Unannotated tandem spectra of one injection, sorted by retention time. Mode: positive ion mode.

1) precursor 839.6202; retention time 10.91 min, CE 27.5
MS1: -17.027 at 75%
86.0966|5,91.9479|4,91.9544|6,184.0739|100,185.0776|24,186.0786|13

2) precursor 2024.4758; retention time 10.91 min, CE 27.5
146.9821|14,184.0739|100,198.0893|9,599.5034|6,625.5162|4,649.5196|52,649.6236|4,650.5239|25,
651.5259|8,773.5092|16,774.5190|12,775.5163|3,810.6060|5,832.5867|16,833.5894|11

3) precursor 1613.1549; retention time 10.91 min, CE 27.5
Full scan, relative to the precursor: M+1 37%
124.9997|5,184.0739|100,185.0773|5,418.6726|3,422.8843|3,550.6928|3

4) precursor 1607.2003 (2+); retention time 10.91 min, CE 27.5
246.7722|15,274.7448|15,284.8190|16,501.7440|20,599.5067|35,627.5408|21,649.5154|100,650.5275|62,
672.8529|25,773.5132|70,774.5079|32,782.5765|45,783.5761|33,810.6022|42,832.5864|88,833.5906|49,
899.3051|24,936.6213|20,986.2042|22,1247.9779|28,1833.4374|30

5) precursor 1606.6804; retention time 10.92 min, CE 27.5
184.0738|100,185.0770|7,649.5194|11,773.5205|7

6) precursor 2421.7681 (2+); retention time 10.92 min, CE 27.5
506.3674|31,519.7081|40,532.7584|35,649.5168|59,810.6043|96,811.6094|100,832.5924|84,876.1916|39,
1174.1559|36,1204.7043|39,1225.6732|43,3323.2051|58,3884.3044|54

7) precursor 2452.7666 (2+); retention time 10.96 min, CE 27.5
341.3057|3,627.5361|7,649.5189|95,650.5226|19,773.5121|63,774.5148|16,824.6188|4,832.5852|100,
833.5886|27,1642.1862|8,1643.1688|5

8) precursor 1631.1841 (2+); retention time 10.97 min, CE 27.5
341.3054|4,506.3623|6,526.3322|12,527.3364|4,627.5366|8,628.5391|4,649.5190|100,650.5225|43,
651.5278|5,773.5117|55,774.5143|26,775.5156|3,810.6021|32,811.6047|14,812.6041|3,824.6263|4,
832.5852|72,833.5894|34,834.5895|8,1227.3907|4

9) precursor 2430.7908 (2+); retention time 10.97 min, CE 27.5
507.4344|3,649.5190|38,650.5214|24,651.5275|10,749.5036|4,773.5100|24,774.5178|21,775.5216|7,
783.5756|4,808.5816|4,810.6038|100,811.6055|21,824.6290|6,832.5858|41,833.5883|33,834.5962|9,
1004.8884|4,1620.1929|21,1621.2043|12,2497.3350|4,3179.1396|4,3552.5928|3

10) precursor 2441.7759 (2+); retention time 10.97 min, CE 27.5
625.5198|6,627.5413|5,649.5188|82,650.5222|30,651.5274|6,749.5128|6,773.5115|64,774.5167|21,
775.5150|3,808.5882|10,809.5852|4,810.6017|21,811.6005|6,824.6174|6,832.5855|100,833.5901|41,
834.5931|6,1621.1948|3,1642.2086|9,1643.1993|7,1644.1642|3

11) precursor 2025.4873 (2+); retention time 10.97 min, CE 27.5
625.5200|4,627.5364|5,628.5418|3,649.5181|35,650.5222|21,651.5290|5,749.5154|3,773.5109|25,
774.5145|16,775.5225|6,808.5895|6,809.5966|5,810.6031|100,811.6114|20,824.6248|6,832.5852|38,
833.5859|21,834.5907|8,1073.5859|3,1620.2003|21,1621.1842|12,1783.4761|3,3855.8816|3

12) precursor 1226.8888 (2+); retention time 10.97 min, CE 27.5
184.0739|100,185.0772|4,341.3070|3,526.3317|5,625.5167|3,626.5345|3,627.5364|5,649.5198|55,
650.5221|20,773.5115|31,774.5159|11,775.5206|4,809.5912|5,810.6049|8,811.6018|5,817.1218|3,
832.5867|23,833.5809|10,1193.9126|3

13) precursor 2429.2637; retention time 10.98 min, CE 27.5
184.0739|28,198.0898|15,341.3059|6,599.5035|9,600.5074|5,625.5209|7,627.5391|7,628.5450|4,
649.5190|100,650.5229|60,651.5276|10,723.4971|9,724.5004|5,773.5125|46,774.5121|21,775.5205|6,
782.5772|7,783.5757|4,810.6107|4,832.5872|42,833.5898|30,834.5959|5,2043.5186|3

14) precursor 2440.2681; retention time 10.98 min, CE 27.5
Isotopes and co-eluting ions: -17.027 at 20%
179.8326|3,184.0739|88,185.0762|5,198.0890|15,240.1931|4,247.6799|4,324.3244|4,324.4529|4,
341.3071|7,387.8396|5,613.8417|6,625.5182|9,627.5399|8,649.5186|100,650.5214|25,651.5294|6,
718.6003|6,730.4196|5,749.5142|9,773.5113|51,774.5178|13,808.5924|10,810.6130|9,832.5844|56,
833.5934|13,1306.1987|6,1555.8464|6,2179.9446|6

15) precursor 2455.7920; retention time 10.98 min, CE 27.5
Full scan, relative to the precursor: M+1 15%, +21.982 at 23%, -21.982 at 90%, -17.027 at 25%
184.0739|17,198.0896|14,341.3061|5,489.2402|3,627.5344|7,628.5395|6,649.5190|100,650.5217|80,
651.5258|34,652.5297|9,773.5121|44,774.5149|35,775.5190|15,776.5199|7,832.5865|43,833.5889|37,
834.5934|19,835.6000|6

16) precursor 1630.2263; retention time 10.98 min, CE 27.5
124.9997|4,146.9817|6,184.0738|100,625.5170|3,649.5165|20,773.5154|10,820.6172|3,832.5886|5,
855.1324|3,918.9373|4

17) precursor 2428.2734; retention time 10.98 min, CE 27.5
184.0740|16,198.0892|13,341.3064|5,469.2806|3,489.2440|4,500.1371|3,599.5049|9,600.5134|6,
627.5329|4,649.5193|100,650.5240|33,651.5228|8,723.5009|7,773.5115|46,773.6419|4,774.5173|15,
782.5723|10,832.5850|52,833.5892|23,834.6024|5

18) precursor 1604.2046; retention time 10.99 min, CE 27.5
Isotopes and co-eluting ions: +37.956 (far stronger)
125.0000|4,184.0739|100,649.5136|3

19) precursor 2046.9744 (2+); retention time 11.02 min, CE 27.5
341.3062|4,627.5357|7,649.5186|100,650.5215|24,773.5114|63,774.5149|19,824.6188|3,832.5854|86,
833.5880|27,1642.1858|4,1643.1689|3

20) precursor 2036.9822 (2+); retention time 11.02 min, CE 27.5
341.3076|4,489.2411|4,625.5165|9,626.5259|3,627.5353|9,649.5189|100,650.5223|41,651.5281|9,
749.5132|7,750.5201|5,773.5120|68,774.5142|29,775.5211|5,808.5859|13,809.5828|6,810.5991|21,
811.6085|6,824.6266|4,832.5848|92,833.5886|34,834.5969|10,1620.1913|5,1621.2014|4,1642.1835|4,
1643.1989|5

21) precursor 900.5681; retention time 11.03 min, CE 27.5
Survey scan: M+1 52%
86.0967|26,91.9516|5,146.9822|48,341.3065|7,627.5389|10,649.5187|100,773.5114|29,832.5876|15

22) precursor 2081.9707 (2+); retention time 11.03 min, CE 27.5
627.5386|8,649.5190|100,650.5215|30,773.5115|60,774.5144|19,824.6262|3,832.4258|4,832.5850|85,
833.5883|27,834.5855|4,1642.1786|7,1643.2035|3

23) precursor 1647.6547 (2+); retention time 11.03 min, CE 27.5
341.3065|24,496.9568|15,506.3609|44,526.3322|100,613.3391|13,649.5207|76,650.5245|38,651.5294|34,
652.5312|20,773.5076|42,774.5186|21,810.6045|54,811.6071|40,832.5861|33,833.5924|22,834.5900|22,
835.5965|23,836.6199|46,837.6213|47,864.5227|23,884.4885|18,1148.8077|20,1242.3572|39,1242.8633|36,
1722.6141|17,1771.8287|20,1978.6625|18,2424.6692|21

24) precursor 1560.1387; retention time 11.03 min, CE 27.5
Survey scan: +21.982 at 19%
124.9998|3,184.0739|100,185.0769|6,617.2953|3,649.5162|6

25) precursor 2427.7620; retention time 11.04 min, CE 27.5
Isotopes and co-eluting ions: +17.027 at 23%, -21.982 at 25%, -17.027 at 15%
184.0735|19,198.0895|6,199.8164|6,218.7344|6,230.5880|6,341.3077|8,454.0323|7,625.5231|9,
649.5165|100,650.5214|27,749.5082|9,773.5202|41,774.5203|13,817.1635|8,832.5854|48,833.5898|17,
1249.1404|10,2057.2610|9,2239.2112|10

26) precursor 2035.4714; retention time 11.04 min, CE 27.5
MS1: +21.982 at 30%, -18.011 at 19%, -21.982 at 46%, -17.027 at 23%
146.9823|23,184.0739|10,198.0895|10,341.3074|6,489.2425|4,603.5353|4,625.5181|18,626.5258|5,
627.5393|8,649.5186|100,650.5211|20,749.5132|7,773.5123|42,774.5223|9,808.5870|10,832.5850|41,
833.5906|8

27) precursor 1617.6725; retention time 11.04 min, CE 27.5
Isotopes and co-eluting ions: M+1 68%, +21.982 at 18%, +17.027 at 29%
146.9822|40,184.0742|20,198.0908|6,269.8022|4,321.6624|4,514.2304|4,577.5291|6,599.5078|7,
603.5350|6,625.5198|24,627.5438|5,648.5774|9,649.5191|100,650.5185|22,690.4367|5,749.5168|11,
773.5120|36,774.5106|6,782.5750|7,808.5903|9,832.5841|29,833.5863|8,1136.3187|5

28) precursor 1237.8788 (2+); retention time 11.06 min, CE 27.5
198.0895|3,341.3060|5,517.8447|3,627.5408|10,649.5185|100,649.6214|6,650.5222|34,773.5126|49,
774.5189|16,832.5848|55,833.5942|16,1826.2788|4,2048.1086|5,2372.5664|4

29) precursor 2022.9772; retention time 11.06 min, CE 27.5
139.4327|4,145.1049|4,146.9822|47,147.1507|4,147.4951|3,184.0735|22,198.0889|25,279.5538|6,
369.3468|6,603.5383|17,625.5202|71,626.5234|13,627.5361|9,649.5184|100,650.5250|21,664.6918|7,
699.9101|7,749.5134|40,750.5145|11,773.5100|45,808.5879|49,809.5912|20,832.5872|44,1362.0212|9

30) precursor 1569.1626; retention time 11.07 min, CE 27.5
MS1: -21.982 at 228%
146.9816|11,184.0740|100,193.2507|3,197.0315|4,217.7601|4,269.9074|4,599.5045|9,600.5052|5,
625.5197|10,626.5256|5,723.5048|5,751.1061|5,782.5698|6,882.6561|5,1140.4872|6,1424.3125|6

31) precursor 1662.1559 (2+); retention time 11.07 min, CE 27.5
472.1814|12,625.5193|50,649.5116|17,650.5267|13,701.8140|10,749.5182|52,808.5834|100,809.5919|13,
1030.1223|11

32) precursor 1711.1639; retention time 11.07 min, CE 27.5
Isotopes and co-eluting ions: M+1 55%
144.7375|22,150.9991|25,159.9176|25,163.4307|25,166.4330|26,192.7660|29,288.9592|31,304.3994|36,
402.0759|51,413.3980|36,523.7301|39,649.5231|100,962.7123|43

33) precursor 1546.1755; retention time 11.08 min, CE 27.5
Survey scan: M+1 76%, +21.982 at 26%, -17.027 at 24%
184.0739|100

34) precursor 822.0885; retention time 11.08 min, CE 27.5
86.0966|4,91.9513|10,184.0739|100,185.0771|11

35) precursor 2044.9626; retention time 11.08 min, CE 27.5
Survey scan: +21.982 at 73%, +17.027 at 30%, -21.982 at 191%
146.9820|37,168.8697|17,184.0728|21,198.0898|24,331.0132|22,373.0075|20,625.5187|100,626.5170|26,
649.5217|70,749.5143|45,808.5873|40,838.7954|26,1395.4886|27

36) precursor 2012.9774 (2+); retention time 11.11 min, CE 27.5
592.7516|4,603.5385|16,625.5178|78,625.6187|6,626.5206|34,627.5351|10,632.0419|5,649.5192|55,
650.5226|26,651.5331|13,749.5112|73,750.5166|29,751.5210|7,773.5119|35,774.5191|20,775.5270|12,
786.6068|5,808.5837|100,809.5867|54,810.5995|11,811.6134|5,832.5836|56,833.5886|33,834.5994|11,
1300.8551|4,1595.1810|5,1618.2065|4,1619.1884|8

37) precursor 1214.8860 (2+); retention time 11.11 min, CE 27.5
184.0734|28,194.6841|8,199.2946|8,219.6351|10,227.1795|8,266.2056|10,311.5317|10,335.8263|9,
603.5396|31,625.5189|100,626.5230|82,627.5292|16,647.2732|13,649.5233|43,650.5231|42,651.5262|47,
749.5103|65,750.5163|42,751.5131|17,773.5106|24,774.5181|31,808.5831|91,809.5880|74,832.5909|28,
833.5964|17,834.6069|15

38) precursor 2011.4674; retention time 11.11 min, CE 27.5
146.9825|53,147.8454|7,162.6843|7,179.2079|7,184.0738|29,198.0896|12,265.9180|10,285.9969|10,
291.2898|10,485.6460|10,507.3445|19,533.6089|10,603.5394|24,625.5164|66,626.5258|15,649.5161|100,
650.5182|16,749.5103|56,750.5151|13,773.5178|30,808.5873|72,832.5947|37,1516.2377|13,1596.3322|18

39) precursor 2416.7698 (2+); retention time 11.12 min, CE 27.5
563.7766|11,603.4396|11,603.5412|18,625.5140|51,626.5206|26,649.5251|19,650.5200|9,712.1923|10,
749.5130|52,750.5161|26,773.5136|17,808.5873|100,809.5872|58,810.6025|15,832.5840|17,833.5957|13,
4101.5220|15

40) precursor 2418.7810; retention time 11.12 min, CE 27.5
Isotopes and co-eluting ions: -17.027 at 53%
184.0733|71,198.0905|22,239.2734|18,369.1719|21,389.8555|24,401.7072|21,438.3514|22,443.9657|30,
603.5320|25,625.5192|96,626.5275|65,649.5211|95,650.5272|64,651.5326|42,749.5170|69,773.5079|45,
808.5808|100,809.5882|40,832.5870|50,833.5869|43,1565.2628|30,2413.9958|30

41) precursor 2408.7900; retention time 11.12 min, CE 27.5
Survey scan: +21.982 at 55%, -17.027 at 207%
182.9844|5,184.0739|100,193.8875|5,198.0897|14,270.7760|6,286.9568|5,328.4129|6,603.5385|13,
625.5174|37,626.5224|22,627.5264|17,649.5208|9,650.5201|10,651.5370|9,652.5378|9,749.5130|24,
750.5186|18,775.5299|9,808.5862|28,809.5858|35,810.5961|15,832.5970|9,833.5802|10

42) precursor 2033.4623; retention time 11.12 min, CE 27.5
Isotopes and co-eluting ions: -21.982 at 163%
146.9821|43,149.6826|18,200.3734|25,248.5222|23,249.5676|22,343.0384|24,351.4228|24,408.3885|30,
540.4910|29,625.5221|100,739.2615|29,749.5174|44,808.5934|66,1087.5583|35

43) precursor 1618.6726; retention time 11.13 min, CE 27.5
146.9820|45,184.0734|6,191.7696|4,198.0894|7,341.3054|4,413.3169|5,482.1295|5,585.8069|6,
603.5393|20,625.5195|68,625.9321|6,626.5267|6,649.5172|100,650.5259|9,749.5143|41,750.5239|6,
773.5114|33,808.5828|23,832.5864|32,1024.8212|7

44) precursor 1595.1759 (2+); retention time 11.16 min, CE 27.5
465.2385|4,603.5358|22,604.5386|13,625.5182|100,626.5217|47,749.5116|72,750.5141|44,786.6043|4,
808.5847|99,809.5876|68,810.5950|6,1595.1807|3

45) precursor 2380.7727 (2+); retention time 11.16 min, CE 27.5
603.5360|12,625.5184|58,626.5217|13,749.5112|51,750.5154|13,800.6178|5,808.5849|100,809.5880|26,
1594.1799|10,1595.1805|6

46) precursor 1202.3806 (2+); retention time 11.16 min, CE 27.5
184.0738|6,198.0886|3,465.2419|5,603.5369|24,604.5383|16,625.5184|100,626.5220|55,627.5282|7,
749.5111|62,750.5157|39,751.5200|9,808.5856|69,808.7381|4,809.5869|43,810.5944|10,1314.0626|3

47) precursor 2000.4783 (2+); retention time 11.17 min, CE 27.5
507.3976|3,603.5383|15,604.5414|5,625.5179|65,626.5221|22,627.5285|4,649.5184|21,650.5256|6,
749.5121|61,750.5159|24,773.5123|15,774.5190|5,808.5851|100,809.5885|42,810.6002|9,832.5872|20,
833.5894|10,834.6060|6,1594.1951|4,1595.1641|3

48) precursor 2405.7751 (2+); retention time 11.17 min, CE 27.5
439.9323|4,480.8809|5,603.5385|13,604.5399|6,625.5184|60,626.5237|26,649.5137|30,650.5233|15,
651.5338|6,749.5127|52,750.5148|28,773.5124|22,774.5154|7,800.6249|5,808.5864|100,809.5869|43,
810.5995|12,832.5855|32,833.5911|17,834.5992|11,1013.1134|6,1195.7489|6,2555.9941|7,2966.3750|8,
3576.2473|7

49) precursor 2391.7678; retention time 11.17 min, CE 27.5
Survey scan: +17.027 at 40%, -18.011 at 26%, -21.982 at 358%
178.4182|5,184.0737|74,198.0892|24,279.2705|7,318.7257|7,335.7099|8,343.4234|8,432.3998|8,
502.3315|15,506.3626|10,522.1396|8,603.5391|32,625.5190|100,626.5231|31,627.5292|15,649.5208|25,
740.4042|8,749.5132|57,750.5084|14,786.6046|11,808.5851|94,809.5876|27,856.5823|10,877.1340|10,
988.7573|11,1370.7843|11,1921.8601|13

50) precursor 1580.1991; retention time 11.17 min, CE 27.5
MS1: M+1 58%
184.0741|100,190.8735|4,225.0441|4,389.2616|5,1085.1561|6

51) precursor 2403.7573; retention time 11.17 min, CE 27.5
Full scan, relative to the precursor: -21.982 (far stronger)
165.8733|10,184.0735|49,184.0882|10,196.3939|10,198.0889|22,282.9221|13,370.9495|17,400.8082|14,
575.1643|13,593.8848|14,603.5376|41,625.5192|100,649.5223|26,749.5123|55,808.5858|49,809.6011|19,
1837.4456|19,2203.2197|22

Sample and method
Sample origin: Mus musculus
Mass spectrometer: Thermo Q Exactive Orbitrap
Material: blood plasma
Medium: high-fat diet
Treatment: dimethyl fumarate
This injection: diet: HFD; sample source: Plasma; chromatography: Reversed phase; Thermo Acclaim C30 (150 x 2.1mm,3um)
Title: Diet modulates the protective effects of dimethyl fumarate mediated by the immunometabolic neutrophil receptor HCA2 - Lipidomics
